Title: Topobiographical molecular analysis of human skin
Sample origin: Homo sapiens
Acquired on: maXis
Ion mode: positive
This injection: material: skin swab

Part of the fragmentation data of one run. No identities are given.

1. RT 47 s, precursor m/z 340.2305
105.035:194 107.903:116 114.112:116 129.102:379 141.101:103 155.080:551 155.110:103 163.074:1000 167.075:125 175.117:336 176.121:134 195.108:112 204.140:116 205.144:108 212.139:103 226.152:138 227.157:146 230.142:185 238.115:103 249.070:112 249.164:392 255.147:422 272.174:633 273.169:168 317.046:103 324.159:129 337.193:129 338.110:715

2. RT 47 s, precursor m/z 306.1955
81.041:92 102.054:163 110.074:81 127.081:81 132.102:367 133.106:81 144.070:113 147.076:594 148.036:78 155.068:78 157.064:110 157.143:102 163.112:92 175.071:771 176.074:159 183.114:102 201.123:99 219.133:1000 220.138:159 229.115:198 235.138:88 235.168:81 242.151:88 244.063:92 245.908:99 269.117:88 270.145:187 288.155:417

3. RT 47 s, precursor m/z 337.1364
86.097:123 97.066:140 110.070:117 127.082:134 129.102:207 130.098:134 132.102:173 138.062:207 140.083:134 155.080:123 175.117:251 183.078:140 185.041:128 193.006:123 209.078:128 213.134:134 216.032:123 226.156:497 227.099:117 241.034:117 249.161:1000 250.780:117 269.921:117 272.171:854 282.173:117 289.680:140 327.166:117 331.696:140

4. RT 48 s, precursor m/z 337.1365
112.084:213 114.050:213 137.021:258 138.063:213 149.058:270 155.080:236 158.088:236 173.017:225 173.048:258 191.154:281 210.005:236 210.062:236 219.047:281 226.159:674 233.096:315 249.162:1000 254.951:281 272.168:1000 275.146:236 275.255:270 276.077:247 276.199:225 292.696:225 295.181:225 306.354:337 317.687:292 325.851:315 335.220:236

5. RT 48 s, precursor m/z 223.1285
103.054:93 104.057:55 107.068:68 111.042:74 119.075:74 120.079:1000 121.081:136 125.094:55 137.091:55 140.082:52 151.073:60 167.970:55 169.085:71 177.124:57 178.088:57 180.064:49 206.156:71 208.130:57 221.117:60 223.130:71

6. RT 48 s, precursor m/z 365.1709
102.061:489 125.039:467 129.100:444 130.053:444 133.068:444 136.068:489 146.092:422 147.074:1000 156.079:511 175.129:533 185.078:467 203.098:444 207.142:533 208.949:422 212.105:444 213.088:689 223.089:422 232.101:533 259.043:511 270.113:533 307.977:489 308.114:444 322.136:533 332.706:489 347.086:556 347.164:467 347.716:667 363.133:533

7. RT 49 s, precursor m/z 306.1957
101.057:57 102.055:90 113.060:67 121.040:57 128.101:60 129.066:62 132.102:481 147.076:843 148.074:60 155.039:72 157.057:72 169.968:60 173.127:157 175.072:1000 176.073:110 198.074:60 201.124:177 202.048:62 219.134:536 220.135:112 229.119:199 243.137:57 258.148:67 270.144:120 288.155:259 289.125:102 289.151:87 290.174:67

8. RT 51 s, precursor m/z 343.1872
91.056:90 105.033:867 106.035:207 115.089:102 116.074:94 144.057:98 163.076:1000 164.078:172 171.035:105 184.090:82 185.166:78 201.046:86 211.143:94 214.993:121 233.072:86 247.102:125 252.032:98 254.142:117 255.999:78 267.106:82 269.255:86 271.173:86 296.200:145 297.087:90 319.678:98 324.145:152 325.151:82 341.137:82

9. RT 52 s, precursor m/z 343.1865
95.064:71 105.033:508 106.037:55 110.074:68 130.105:55 162.202:71 163.075:1000 164.079:175 167.986:63 176.104:76 184.065:66 209.069:76 215.057:74 221.079:63 229.034:60 229.995:68 230.109:60 233.069:60 248.042:60 249.155:68 253.113:60 267.226:71 278.050:60 327.213:60 328.080:57 340.707:131 341.135:57 341.166:60

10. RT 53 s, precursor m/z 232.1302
94.064:128 95.060:76 96.044:25 96.065:23 105.034:26 117.054:26 127.080:25 129.953:24 130.071:26 131.071:27 134.097:23 135.066:29 139.107:28 141.049:23 144.102:39 155.063:28 172.085:30 173.081:67 175.116:23 186.101:31 188.119:1000 189.120:209 199.095:24 206.996:26 213.096:30 214.096:24 222.118:24 230.084:39

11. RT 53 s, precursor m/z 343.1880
105.032:584 106.038:75 107.038:58 129.109:61 130.064:61 139.051:72 149.104:80 163.075:1000 164.080:152 165.076:61 176.106:64 183.101:58 184.095:55 186.113:58 203.022:58 210.031:75 225.118:72 228.087:55 235.101:78 246.145:66 249.098:72 250.179:78 258.864:58 270.107:64 276.084:64 276.166:64 293.061:58 341.183:72

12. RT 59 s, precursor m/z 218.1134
94.051:130 94.067:287 95.058:168 96.962:157 97.066:124 110.064:157 111.055:124 118.064:243 119.051:151 120.999:135 121.040:135 121.080:222 131.060:297 132.070:308 133.078:141 145.076:817 146.082:238 157.076:130 158.077:205 167.039:135 172.087:422 174.101:1000 176.077:205 185.084:395 191.059:313 197.010:130 199.165:151 201.080:130

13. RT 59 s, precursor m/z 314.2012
104.892:49 104.970:51 105.033:233 106.036:49 130.093:57 139.049:51 147.083:49 149.059:1000 150.062:118 157.012:51 169.067:55 171.077:47 176.109:49 183.101:55 184.087:53 186.084:49 189.038:49 206.044:55 234.129:57 254.134:85 268.166:89 269.170:55 271.259:49 273.053:51 282.046:51 283.112:61 295.031:49 299.072:55

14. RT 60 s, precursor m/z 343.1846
96.092:70 105.033:529 106.038:67 112.985:64 120.080:64 160.077:76 163.075:1000 164.081:134 164.984:73 167.034:80 176.104:86 177.076:67 181.062:80 185.164:105 191.113:70 198.083:76 199.088:102 213.158:121 215.019:89 215.139:89 220.054:67 233.078:86 247.129:108 272.111:86 274.122:70 315.314:70 327.098:70 341.339:86

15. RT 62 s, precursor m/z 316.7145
105.033:222 126.086:33 129.098:33 130.069:36 130.085:33 149.059:1000 150.063:130 158.091:38 169.047:53 221.032:36 223.061:36 228.099:44 231.121:44 241.040:35 243.107:44 243.133:94 244.137:35 245.135:41 254.142:82 258.142:39 274.168:36 281.245:35 293.684:47 307.679:99 314.172:77 315.078:80 315.136:60 315.173:64

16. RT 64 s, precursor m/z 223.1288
86.077:70 96.083:70 113.073:61 116.900:61 120.080:1000 121.084:137 123.083:70 125.065:64 140.049:67 141.085:64 148.077:61 149.063:67 151.075:79 166.085:507 167.039:76 167.088:155 177.100:274 178.100:128 180.065:67 184.092:73 200.083:64 203.013:70 205.097:79 206.077:149 207.031:96 207.063:102 207.110:67 223.128:67

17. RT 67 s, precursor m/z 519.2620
115.061:32 117.070:34 118.065:175 130.062:34 143.075:120 144.050:36 144.081:158 145.085:29 146.059:485 147.063:91 159.092:92 170.058:53 188.071:686 189.073:75 205.097:1000 206.099:159 207.101:47 276.124:34 301.152:35 337.096:47 342.891:31 365.140:36 413.182:36 429.705:31 433.476:32 439.862:34 446.690:38 507.461:42

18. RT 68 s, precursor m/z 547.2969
111.000:45 117.067:45 118.066:123 132.080:66 144.079:111 145.085:55 146.060:571 147.061:91 155.021:37 159.091:116 160.074:47 170.060:133 188.070:849 189.074:103 199.058:38 205.096:1000 206.101:284 212.980:40 230.155:38 231.171:47 232.162:38 247.104:45 331.055:38 337.103:155 338.111:53 507.984:45 529.144:43 544.769:38

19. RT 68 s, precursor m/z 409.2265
91.056:36 97.030:37 113.067:40 117.055:57 118.065:289 120.086:47 130.063:56 132.081:67 133.085:51 142.064:57 143.074:76 144.080:208 146.060:382 147.061:87 148.065:40 159.094:57 160.082:36 170.059:120 188.070:820 189.073:95 204.097:34 205.097:1000 206.099:157 249.127:33 256.101:33 345.148:53 391.189:37 407.211:37

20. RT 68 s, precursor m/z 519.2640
115.052:23 117.059:26 117.900:20 118.065:142 119.070:19 132.078:72 142.065:38 144.080:65 146.059:309 147.062:64 148.070:28 159.091:61 170.061:24 188.070:725 189.073:119 205.097:1000 206.100:105 207.107:26 253.996:19 261.089:21 265.014:24 297.136:18 319.270:24 324.127:22 337.103:20 365.136:19 498.992:28 507.482:24

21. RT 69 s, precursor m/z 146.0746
89.039:74 90.047:51 91.055:142 92.056:51 115.052:99 116.031:69 116.060:53 117.055:216 118.065:1000 119.070:122 121.967:48 122.885:59 127.055:71 128.061:53 130.012:59 142.066:48 143.075:48 144.043:48 144.081:715

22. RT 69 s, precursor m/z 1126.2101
118.066:52 130.061:27 142.068:20 142.859:26 144.080:62 146.060:172 159.094:63 170.061:32 188.071:808 189.075:151 190.071:26 196.232:26 205.097:1000 206.100:104 351.240:28 410.209:20 449.442:26 540.074:25 565.964:33 677.979:25 789.994:49 790.971:21 844.340:21 861.744:22 922.010:361 923.007:147 923.999:28 1089.643:20

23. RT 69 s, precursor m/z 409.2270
115.054:73 118.064:187 119.066:44 120.073:41 130.064:56 132.081:131 142.061:79 143.073:170 144.080:152 146.060:355 146.087:46 148.065:79 159.093:81 160.096:42 170.061:129 177.058:39 188.069:1000 189.074:187 203.146:42 205.097:965 206.098:158 227.073:48 228.072:58 237.081:44 312.165:41 321.148:41 369.148:41 388.821:41

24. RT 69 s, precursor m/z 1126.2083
91.001:27 92.010:24 105.059:20 117.055:36 118.066:34 132.081:30 144.080:79 146.059:261 147.190:21 159.094:47 187.102:19 188.071:1000 189.074:104 189.103:20 204.785:26 205.097:733 206.099:185 207.103:31 242.168:21 328.963:19 371.114:24 579.222:27 677.983:46 789.986:40 922.010:473 923.025:96 924.011:56 1018.197:21

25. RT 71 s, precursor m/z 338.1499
75.959:173 117.053:180 117.072:173 118.067:227 121.058:147 132.082:227 133.065:140 136.078:133 144.047:180 146.056:140 151.043:160 151.102:133 183.104:133 188.070:1000 189.076:167 197.043:200 202.979:147 205.097:493 207.059:147 236.078:133 239.146:207 253.132:153 284.301:160 293.147:127 299.103:147 321.116:127 321.180:147 336.270:133

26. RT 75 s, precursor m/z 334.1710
105.033:519 111.046:94 114.967:106 115.055:85 116.053:123 116.070:94 118.064:98 121.099:102 130.062:111 142.064:98 143.075:81 143.954:102 149.059:1000 150.061:251 156.040:85 156.109:98 159.088:153 200.182:119 203.138:94 206.982:115 218.089:98 224.066:94 244.112:106 277.218:85 291.161:111 299.103:89 314.209:89 317.114:281

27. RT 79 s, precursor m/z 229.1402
78.913:31 105.034:68 106.034:31 116.072:106 117.072:36 118.086:387 119.087:65 121.103:36 128.949:48 138.091:67 145.926:34 148.072:33 149.060:140 155.117:70 157.928:37 168.099:36 169.039:33 169.085:36 173.101:37 176.041:39 183.113:1000 184.117:128 186.002:34 191.127:33 199.005:34 211.104:40 212.114:33 227.086:60

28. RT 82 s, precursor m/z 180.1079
90.902:158 111.009:173 125.025:201 125.095:662 129.021:151 137.027:194 137.058:173 139.965:144 141.958:475 143.106:1000 144.064:187 144.107:396 145.018:252 147.055:144 159.067:173 159.966:144 162.081:554 163.041:158 163.078:144 165.088:273 166.028:151 167.896:173 168.089:173 171.038:187 171.084:712 171.160:173 172.093:187 173.056:187

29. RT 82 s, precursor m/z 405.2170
108.998:90 111.011:90 123.013:80 141.023:83 143.108:80 147.031:80 147.062:80 155.039:100 181.054:80 182.057:103 199.063:300 199.089:83 211.839:83 217.068:103 222.118:87 227.055:103 229.123:143 236.955:87 245.070:1000 263.050:130 263.078:450 264.084:160 281.088:83 303.077:103 323.150:133 324.113:87 341.166:80 359.170:497

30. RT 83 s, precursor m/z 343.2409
100.032:11 105.033:123 106.036:20 133.061:10 143.106:10 160.832:11 163.075:239 164.077:16 183.100:1000 184.102:128 185.102:25 226.163:11 266.080:14 271.111:11 283.026:20 341.699:10

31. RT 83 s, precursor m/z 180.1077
89.977:162 107.083:148 109.043:197 110.058:169 111.013:169 113.960:155 123.011:296 123.048:190 125.096:303 126.967:134 127.049:155 129.023:141 140.947:155 141.021:211 141.959:310 143.107:831 144.061:317 147.041:141 154.091:190 155.040:211 159.966:190 160.031:176 161.052:162 162.081:204 165.086:141 167.016:148 171.084:1000 177.034:162

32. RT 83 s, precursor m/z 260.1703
109.044:145 124.992:122 125.094:195 129.023:113 132.101:109 142.064:100 143.110:217 144.963:122 163.006:104 171.087:312 180.090:1000 181.055:226 181.093:100 185.073:109 189.098:109 189.169:104 192.035:118 199.061:213 199.105:109 200.066:104 221.138:104 223.094:113 237.093:104 243.034:172 245.069:118 252.155:109 254.821:104 258.124:113

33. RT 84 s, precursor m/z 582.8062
111.074:558 143.085:535 156.079:605 171.077:535 183.110:605 200.072:488 214.032:465 240.114:535 249.099:582 257.092:488 267.108:488 270.104:512 337.108:675 372.139:582 395.163:512 422.158:884 427.178:1000 434.180:488 466.264:535 482.193:535 500.216:767 525.739:651 535.248:488 536.238:558 539.256:651 548.204:512 560.528:931 561.044:837

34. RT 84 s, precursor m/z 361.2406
105.035:260 106.071:63 107.083:66 119.087:82 144.049:82 146.061:57 160.077:60 163.075:1000 164.078:172 184.109:60 185.093:69 195.073:79 202.085:60 202.116:63 230.115:245 231.058:66 231.117:51 233.148:63 242.140:66 243.132:63 245.070:60 283.132:60 297.118:66 323.147:79 338.121:73 341.166:118 344.210:60 345.148:69

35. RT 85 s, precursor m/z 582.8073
110.071:1000 147.070:397 147.115:428 156.076:476 183.114:492 215.142:349 249.102:349 268.140:349 289.115:349 320.102:397 320.130:445 327.126:619 337.104:651 338.037:349 338.107:571 351.150:445 365.141:603 374.658:428 399.102:365 409.168:445 427.190:428 466.092:460 505.544:381 508.250:397 561.044:476 561.510:428 563.533:365 581.292:365

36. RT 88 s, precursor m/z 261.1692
102.055:147 105.039:74 113.059:83 130.050:304 132.101:1000 133.105:214 134.047:80 134.100:74 135.038:74 142.049:118 143.105:233 144.077:137 144.989:74 148.060:77 159.089:246 160.094:118 167.085:157 172.048:80 180.087:74 198.110:227 200.148:77 200.976:83 203.079:144 216.120:83 241.063:77 243.029:80 244.118:428 245.091:451

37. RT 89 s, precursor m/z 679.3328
163.077:63 193.006:63 221.026:80 243.091:57 257.076:63 282.033:54 288.980:54 294.059:57 294.096:63 335.108:60 337.107:584 338.106:140 339.110:60 343.071:54 363.193:54 365.133:1000 366.138:191 367.187:63 438.054:77 457.083:71 489.499:57 491.080:71 583.709:77 637.506:83 653.505:68

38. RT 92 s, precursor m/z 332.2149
105.032:240 105.072:57 120.067:48 141.091:48 149.060:1000 150.064:258 157.015:50 173.090:81 175.084:48 175.105:48 176.054:48 185.084:50 192.175:57 201.085:66 203.088:45 213.041:45 217.094:52 217.116:45 237.062:61 247.116:50 248.117:45 284.157:84 285.160:75 286.141:45 287.161:48 308.868:54 314.209:57 330.161:186

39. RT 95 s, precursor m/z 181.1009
95.021:311 95.085:344 95.974:443 97.966:1000 98.973:459 105.033:344 110.060:328 115.003:344 122.973:377 123.046:639 124.968:344 132.026:377 133.098:443 137.062:377 139.962:328 140.951:426 141.082:377 141.089:344 141.957:885 147.980:426 159.963:524 162.065:361 164.930:361 165.091:377 165.132:344 166.097:426 166.990:443 179.066:311

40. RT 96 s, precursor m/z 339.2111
97.062:61 106.036:53 112.073:64 116.076:61 129.095:58 141.110:56 174.036:67 181.083:458 182.083:103 183.099:206 185.108:67 187.094:64 215.054:122 215.140:72 235.104:53 240.146:53 249.048:61 262.141:64 265.995:53 269.118:67 291.113:56 293.040:58 301.149:69 321.078:56 321.139:56 322.118:53 323.123:56 337.104:1000

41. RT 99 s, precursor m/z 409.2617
110.071:203 111.063:167 129.101:297 148.123:188 153.064:188 156.082:181 159.110:181 169.057:174 181.109:203 207.053:174 216.123:167 221.082:167 224.146:217 225.106:167 233.078:167 237.130:239 253.095:493 255.033:181 275.078:181 291.005:174 294.141:188 350.718:174 365.190:319 366.159:181 396.425:232 403.217:1000 403.891:341 407.189:333

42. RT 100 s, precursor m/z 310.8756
112.088:611 120.086:528 121.075:556 127.010:584 130.084:1000 130.105:889 143.114:528 147.111:556 169.015:528 177.021:556 178.048:528 182.077:611 193.119:722 196.100:778 197.049:556 212.139:584 213.143:556 246.130:584 255.101:611 271.049:806 275.113:556 275.166:556 277.900:584 281.152:750 304.849:694 305.169:722 309.136:722 309.192:611

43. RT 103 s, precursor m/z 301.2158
109.100:210 120.084:210 130.086:363 141.101:210 143.117:935 147.116:210 151.114:218 169.083:177 171.112:1000 176.117:210 181.081:226 185.092:169 186.126:218 195.025:185 197.108:185 204.140:185 223.088:202 228.140:210 239.121:177 241.253:202 244.731:290 257.216:202 265.837:169 266.167:169 275.051:169 283.029:202 296.913:242 299.144:258

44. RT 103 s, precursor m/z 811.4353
110.018:111 110.072:1000 153.071:146 161.092:128 175.095:106 183.113:106 187.105:111 191.066:124 195.087:151 208.122:111 211.119:274 239.110:217 251.108:111 262.123:115 267.111:186 281.136:106 283.159:106 285.116:111 290.154:124 298.158:115 326.158:195 334.100:106 354.165:111 508.255:120 509.249:128 625.132:115 625.187:128 636.387:120

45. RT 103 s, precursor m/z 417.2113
108.058:600 129.064:600 130.048:600 143.089:743 149.058:657 163.072:600 184.119:800 195.078:714 211.110:686 229.130:714 243.101:600 261.104:1000 265.147:629 270.074:800 273.040:686 277.121:629 286.114:629 290.128:800 294.120:657 353.038:886 356.003:629 357.190:771 363.163:629 396.663:857 402.182:714 402.689:743 415.165:686 415.235:829

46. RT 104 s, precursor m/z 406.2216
110.071:372 111.075:130 130.051:124 147.076:232 183.112:952 195.090:162 211.108:626 233.079:152 264.104:187 264.146:146 267.106:219 283.118:133 292.124:143 298.143:362 301.132:1000 302.135:283 363.160:156 374.673:143 379.665:197 380.147:130 381.180:165 383.184:311 388.173:984 388.673:248 389.169:203 397.176:752 397.674:429 398.173:260

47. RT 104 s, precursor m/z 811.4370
110.071:1000 166.058:134 167.097:126 179.034:110 183.108:159 194.093:102 195.088:94 200.103:106 211.113:338 215.113:106 239.111:150 242.091:171 246.089:106 249.094:142 255.132:114 262.133:110 267.114:102 298.142:154 307.116:118 363.182:98 377.163:110 445.883:114 508.247:191 648.174:110 649.480:98 665.282:106 755.686:114 780.938:98

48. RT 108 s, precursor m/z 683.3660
110.069:580 124.087:406 136.051:362 143.079:348 156.025:348 167.089:348 168.063:348 183.113:652 212.111:348 230.094:406 234.139:377 237.148:362 239.110:623 285.116:1000 298.134:348 313.181:391 337.100:536 338.111:406 365.134:870 366.135:971 391.172:449 464.038:435 599.718:348 600.517:377 608.520:391 608.638:377 675.792:406 679.928:362

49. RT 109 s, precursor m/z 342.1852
93.043:56 105.033:292 106.037:51 111.074:49 111.093:53 119.080:53 128.088:67 134.046:58 138.087:49 148.079:60 156.075:51 163.075:1000 164.080:65 175.116:53 183.121:62 184.076:56 184.119:49 210.068:62 211.107:56 219.103:58 229.034:51 264.108:58 286.131:56 320.173:65 324.651:65 332.144:69 333.653:51 335.162:51

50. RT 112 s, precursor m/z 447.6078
110.071:464 154.047:320 166.056:392 181.105:392 183.112:495 205.087:278 217.095:382 230.119:330 233.074:330 239.138:433 252.086:299 253.093:938 267.154:278 298.161:299 303.084:433 337.195:309 351.683:299 352.148:350 361.200:299 422.690:299 433.240:320 433.323:289 441.896:1000 441.983:299 442.236:505 444.440:299 445.273:340 445.934:299

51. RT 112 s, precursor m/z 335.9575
110.074:535 129.103:1000 143.118:277 150.067:456 171.075:257 181.102:346 186.121:287 188.047:257 192.084:257 199.078:257 210.091:277 234.105:277 252.134:456 253.093:307 270.140:535 272.101:257 280.124:287 307.146:307 317.126:257 327.180:277 331.376:277 331.682:644 331.924:446 332.064:257 332.172:505 333.679:257 334.144:396
